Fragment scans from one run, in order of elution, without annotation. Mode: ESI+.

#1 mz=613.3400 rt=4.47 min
[287.0572, 1]
[303.0510, 7]
[304.0523, 1]
[613.3395, 100]

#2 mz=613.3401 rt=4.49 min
[303.0502, 12]
[304.0468, 5]
[613.3389, 100]

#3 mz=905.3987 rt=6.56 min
[905.3968, 100]

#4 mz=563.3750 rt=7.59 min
[563.3765, 100]

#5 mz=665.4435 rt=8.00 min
[665.4427, 100]

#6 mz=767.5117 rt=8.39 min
[399.1756, 7]
[767.5099, 100]

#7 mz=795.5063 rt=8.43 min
[341.2645, 8]
[443.2022, 13]
[795.5054, 100]

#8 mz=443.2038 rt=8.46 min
[142.9377, 21]
[363.2460, 6]
[364.2562, 4]
[443.2050, 100]

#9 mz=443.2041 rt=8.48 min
[142.9385, 26]
[195.0552, 3]
[323.2516, 3]
[363.2478, 7]
[419.1737, 3]
[443.2034, 100]

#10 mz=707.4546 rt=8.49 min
[707.4556, 100]

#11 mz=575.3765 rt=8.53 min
[375.1979, 1]
[575.3761, 100]

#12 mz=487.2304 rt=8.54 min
[142.9372, 16]
[195.0607, 3]
[319.2156, 2]
[367.2811, 6]
[383.1543, 6]
[401.1645, 4]
[407.2732, 4]
[408.2706, 2]
[419.1740, 12]
[420.1804, 3]
[437.1870, 4]
[485.2889, 3]
[487.2318, 100]

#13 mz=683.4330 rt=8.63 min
[597.3121, 2]
[683.4342, 100]

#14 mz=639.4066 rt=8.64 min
[553.2953, 3]
[639.4061, 100]

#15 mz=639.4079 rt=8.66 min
[639.4069, 100]

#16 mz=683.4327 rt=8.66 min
[339.1495, 3]
[683.4324, 100]

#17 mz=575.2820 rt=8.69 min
[121.0661, 5]
[165.0960, 5]
[247.2066, 6]
[291.2319, 6]
[455.3345, 14]
[575.2832, 100]

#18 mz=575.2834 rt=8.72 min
[455.3345, 11]
[456.3377, 3]
[495.3273, 3]
[575.2817, 100]

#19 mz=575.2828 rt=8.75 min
[142.9375, 3]
[455.3329, 7]
[495.3297, 3]
[575.2845, 100]

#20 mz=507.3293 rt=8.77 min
[429.3198, 3]
[507.3282, 100]

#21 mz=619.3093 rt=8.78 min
[142.9353, 1]
[499.3624, 7]
[500.3635, 3]
[539.3438, 2]
[617.3845, 2]
[619.3108, 100]

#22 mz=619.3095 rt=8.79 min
[239.0834, 1]
[499.3583, 7]
[500.3633, 3]
[539.3519, 2]
[540.3598, 1]
[617.3843, 2]
[619.3096, 100]

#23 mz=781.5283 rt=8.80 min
[781.5292, 100]

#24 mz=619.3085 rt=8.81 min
[265.0982, 1]
[499.3592, 9]
[500.3661, 2]
[539.3486, 1]
[617.3859, 2]
[619.3087, 100]

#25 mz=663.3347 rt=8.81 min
[142.9386, 1]
[184.0725, 1]
[543.3868, 6]
[544.3878, 1]
[545.3769, 1]
[561.3948, 1]
[563.3992, 1]
[663.3352, 100]

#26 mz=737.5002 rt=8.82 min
[737.5016, 100]

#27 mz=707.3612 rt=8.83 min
[587.4153, 3]
[588.4135, 2]
[605.4368, 1]
[606.4229, 1]
[607.4254, 2]
[707.3608, 100]

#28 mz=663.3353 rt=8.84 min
[177.1094, 1]
[184.0731, 5]
[543.3856, 8]
[544.3859, 3]
[561.3920, 1]
[563.3991, 1]
[583.3931, 1]
[663.3356, 100]

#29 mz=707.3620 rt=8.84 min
[587.4104, 3]
[588.4189, 1]
[606.4316, 2]
[607.4257, 2]
[707.3605, 100]

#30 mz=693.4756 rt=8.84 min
[693.4756, 100]
[693.9657, 1]

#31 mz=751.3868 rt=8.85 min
[631.4406, 3]
[632.4561, 3]
[650.4531, 4]
[651.4641, 3]
[751.3876, 100]

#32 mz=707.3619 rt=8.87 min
[133.0859, 2]
[587.4108, 3]
[588.4129, 2]
[607.4286, 2]
[707.3631, 100]

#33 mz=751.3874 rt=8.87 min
[631.4411, 2]
[649.4490, 2]
[650.4642, 2]
[651.4506, 3]
[751.3870, 100]

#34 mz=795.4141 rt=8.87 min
[693.4698, 3]
[694.4755, 4]
[795.4140, 100]

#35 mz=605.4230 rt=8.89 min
[605.4230, 100]

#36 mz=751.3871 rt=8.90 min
[751.3854, 100]
[751.5168, 18]

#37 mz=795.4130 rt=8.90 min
[695.4896, 5]
[795.4140, 100]

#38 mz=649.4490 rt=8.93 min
[647.4014, 6]
[649.4481, 100]

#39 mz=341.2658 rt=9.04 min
[341.2648, 100]

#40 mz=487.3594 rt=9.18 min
[453.2948, 6]
[487.3602, 100]

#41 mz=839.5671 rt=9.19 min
[837.5463, 3]
[839.5690, 100]

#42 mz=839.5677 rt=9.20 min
[501.2430, 3]
[839.5691, 100]

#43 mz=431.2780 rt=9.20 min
[177.1132, 21]
[429.3143, 26]
[431.2805, 100]

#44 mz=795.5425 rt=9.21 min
[501.2484, 2]
[793.5377, 2]
[795.5425, 100]

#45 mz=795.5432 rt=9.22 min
[794.5359, 1]
[795.5417, 100]

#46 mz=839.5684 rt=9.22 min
[545.2752, 5]
[839.5696, 100]

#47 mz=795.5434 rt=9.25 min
[795.5449, 100]

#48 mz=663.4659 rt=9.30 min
[661.4155, 1]
[663.4655, 100]

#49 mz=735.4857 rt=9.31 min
[184.0731, 5]
[383.1815, 5]
[735.4857, 100]

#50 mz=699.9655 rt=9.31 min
[133.0861, 94]
[144.0764, 26]
[166.0896, 39]
[177.1107, 100]
[184.0698, 33]
[221.1396, 56]
[281.2419, 42]
[315.2892, 25]
[333.1852, 26]
[377.2111, 31]
[385.1849, 35]

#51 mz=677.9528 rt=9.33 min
[133.0850, 86]
[144.0764, 100]
[177.1095, 52]
[188.1034, 52]
[232.1260, 38]
[333.1878, 40]
[377.2119, 57]
[419.2325, 25]
[421.2386, 36]
[443.2937, 31]

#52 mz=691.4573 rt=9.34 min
[658.4224, 6]
[658.9152, 4]
[659.4131, 3]
[691.4608, 100]

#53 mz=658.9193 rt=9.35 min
[117.0898, 2]
[133.0851, 10]
[144.0751, 7]
[166.0894, 2]
[177.1114, 9]
[188.1031, 2]
[210.1130, 2]
[221.1405, 2]
[289.1626, 2]
[333.1840, 3]
[377.2164, 2]
[419.2273, 2]
[476.2745, 3]
[589.3575, 5]
[590.3596, 3]
[657.3726, 2]
[658.9191, 100]

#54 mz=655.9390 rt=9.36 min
[133.0853, 92]
[144.0762, 63]
[155.0988, 23]
[166.0894, 62]
[177.1117, 100]
[188.1028, 38]
[221.1392, 36]
[289.1602, 32]
[333.1838, 30]
[377.2154, 34]

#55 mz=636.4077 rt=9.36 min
[102.0653, 1]
[117.0905, 1]
[124.0754, 1]
[133.0865, 3]
[144.0756, 4]
[166.0874, 1]
[177.1128, 3]
[178.1178, 1]
[210.1154, 1]
[221.1354, 1]
[290.1689, 1]
[333.1867, 2]
[377.2056, 1]
[427.2977, 1]
[633.3243, 4]
[633.4151, 2]
[634.3289, 3]
[636.4042, 100]

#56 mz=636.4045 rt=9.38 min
[133.0847, 3]
[144.0765, 1]
[166.0861, 2]
[177.1103, 2]
[188.0994, 1]
[333.1868, 3]
[377.2109, 1]
[633.3197, 3]
[634.3297, 3]
[636.4053, 100]

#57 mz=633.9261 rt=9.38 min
[133.0861, 100]
[144.0747, 88]
[166.0906, 58]
[177.1098, 66]
[188.1013, 31]
[210.1151, 31]
[221.1376, 44]
[333.1846, 44]
[613.3553, 28]
[631.4337, 31]

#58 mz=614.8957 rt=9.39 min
[117.0913, 2]
[133.0847, 5]
[144.0738, 3]
[166.0871, 3]
[177.1120, 4]
[188.1029, 1]
[210.1156, 1]
[221.1324, 2]
[331.1684, 1]
[333.1880, 2]
[377.2132, 1]
[419.2266, 2]
[421.2336, 1]
[612.3717, 1]
[614.8934, 100]

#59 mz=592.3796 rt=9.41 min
[102.0663, 1]
[133.0854, 5]
[144.0766, 2]
[155.0967, 1]
[166.0867, 2]
[177.1109, 3]
[178.1156, 1]
[188.1014, 1]
[221.1340, 2]
[289.1624, 1]
[333.1901, 2]
[377.2118, 2]
[413.2853, 1]
[421.2371, 2]
[589.3850, 2]
[589.8846, 1]
[590.3901, 2]
[592.3791, 100]

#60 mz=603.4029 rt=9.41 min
[133.0850, 11]
[144.0762, 5]
[177.1129, 6]
[333.1865, 10]
[377.2161, 4]
[570.3681, 7]
[570.8712, 4]
[603.4075, 100]

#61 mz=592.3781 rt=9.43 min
[133.0868, 3]
[144.0759, 2]
[166.0882, 1]
[177.1114, 3]
[188.1023, 2]
[289.1638, 2]
[333.1872, 3]
[377.2118, 2]
[419.2190, 1]
[421.2397, 1]
[427.3004, 1]
[465.2690, 1]
[548.3313, 1]
[589.3763, 1]
[589.8724, 1]
[590.4335, 1]
[592.3781, 100]

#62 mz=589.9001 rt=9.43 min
[133.0858, 100]
[144.0766, 71]
[166.0889, 50]
[177.1116, 90]
[188.1017, 52]
[210.1128, 20]
[333.1850, 46]
[375.1957, 24]
[377.2123, 66]
[378.2227, 25]
[419.2213, 26]
[420.2210, 20]
[421.2388, 24]
[457.3086, 20]
[463.2394, 23]
[471.3340, 25]
[569.3168, 21]
[587.4076, 37]

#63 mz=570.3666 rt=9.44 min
[133.0856, 3]
[144.0767, 2]
[166.0882, 2]
[177.1112, 3]
[188.0982, 2]
[197.2256, 1]
[289.1609, 1]
[333.1861, 2]
[334.1975, 1]
[377.2145, 2]
[419.2269, 1]
[421.2413, 1]
[507.2790, 1]
[567.3635, 1]
[567.8579, 1]
[568.3696, 1]
[570.3660, 100]

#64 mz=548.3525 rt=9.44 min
[102.0657, 3]
[133.0844, 8]
[166.0883, 2]
[177.1105, 6]
[289.1595, 3]
[377.2060, 2]
[545.3819, 2]
[546.3994, 2]
[548.3525, 100]

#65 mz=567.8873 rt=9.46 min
[102.0668, 18]
[117.0932, 18]
[133.0841, 100]
[134.0892, 16]
[144.0749, 71]
[166.0887, 37]
[177.1098, 88]
[188.1014, 26]
[199.0966, 15]
[221.1369, 34]
[289.1589, 28]
[333.1882, 54]
[334.1862, 18]
[377.2123, 57]
[399.2657, 15]
[419.2203, 18]
[427.2997, 21]
[525.2850, 17]

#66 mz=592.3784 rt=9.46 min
[133.0840, 4]
[166.0871, 4]
[333.1837, 3]
[592.3774, 100]

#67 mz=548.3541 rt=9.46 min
[102.0684, 1]
[122.0602, 1]
[133.0851, 3]
[144.0754, 3]
[146.0938, 1]
[166.0884, 1]
[177.1116, 3]
[178.1170, 1]
[188.1050, 2]
[221.1391, 1]
[289.1590, 1]
[333.1923, 2]
[377.2148, 2]
[385.2499, 1]
[435.2288, 1]
[525.2844, 1]
[546.3578, 1]
[548.3519, 100]

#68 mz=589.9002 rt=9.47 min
[133.0862, 100]
[177.1123, 80]
[333.1875, 54]
[377.2112, 54]

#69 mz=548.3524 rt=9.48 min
[133.0866, 3]
[144.0759, 2]
[166.0883, 1]
[177.1113, 2]
[210.1165, 1]
[289.1592, 1]
[333.1874, 2]
[375.1949, 1]
[377.2141, 2]
[419.2239, 1]
[421.2437, 1]
[457.3124, 1]
[527.3977, 1]
[545.3459, 1]
[545.8453, 1]
[546.3447, 1]
[546.3952, 1]
[548.3524, 100]

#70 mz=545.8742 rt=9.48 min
[133.0846, 100]
[144.0766, 77]
[166.0894, 54]
[177.1117, 96]
[188.0997, 36]
[199.0905, 22]
[221.1358, 38]
[243.1215, 21]
[289.1620, 45]
[331.1692, 24]
[333.1879, 86]
[375.1938, 30]
[377.2121, 64]
[378.2138, 34]
[419.2180, 29]
[427.3015, 25]
[525.2874, 27]

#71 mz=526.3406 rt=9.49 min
[102.0683, 1]
[133.0853, 5]
[135.0972, 1]
[144.0755, 2]
[146.0936, 1]
[166.0875, 2]
[177.1113, 4]
[221.1362, 1]
[289.1592, 2]
[333.1873, 3]
[375.2018, 1]
[377.2130, 2]
[419.2228, 1]
[427.3030, 1]
[523.3349, 2]
[523.8318, 2]
[524.3354, 1]
[526.3389, 100]

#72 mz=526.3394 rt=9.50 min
[133.0869, 4]
[144.0754, 2]
[166.0894, 1]
[177.1099, 2]
[188.1037, 1]
[221.1345, 1]
[289.1614, 1]
[333.1866, 2]
[375.2033, 1]
[377.2090, 2]
[399.2664, 1]
[419.2249, 1]
[421.2418, 1]
[481.2579, 1]
[523.3290, 1]
[523.8306, 1]
[524.3328, 1]
[526.3385, 100]

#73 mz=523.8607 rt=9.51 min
[117.0916, 13]
[133.0839, 100]
[134.0879, 12]
[144.0767, 53]
[166.0890, 22]
[177.1111, 82]
[188.1017, 21]
[221.1395, 25]
[289.1573, 24]
[333.1874, 33]
[375.1975, 16]
[377.2096, 33]
[385.2535, 14]
[419.2265, 19]
[421.2440, 22]
[427.2983, 16]
[443.3003, 13]
[481.2546, 15]

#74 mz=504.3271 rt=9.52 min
[102.0675, 2]
[133.0849, 5]
[144.0750, 3]
[166.0878, 1]
[177.1119, 3]
[261.1293, 1]
[289.1623, 1]
[333.1867, 4]
[334.1885, 1]
[375.1918, 1]
[377.2127, 3]
[457.3080, 1]
[463.2406, 1]
[481.2624, 2]
[501.3109, 1]
[501.8268, 2]
[502.3141, 1]
[504.3252, 100]

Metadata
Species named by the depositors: Homo sapiens
Acquired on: maXis
Material: child mattress dust
Health: asthma
Dataset: Mattress Dust
Tags: asthma
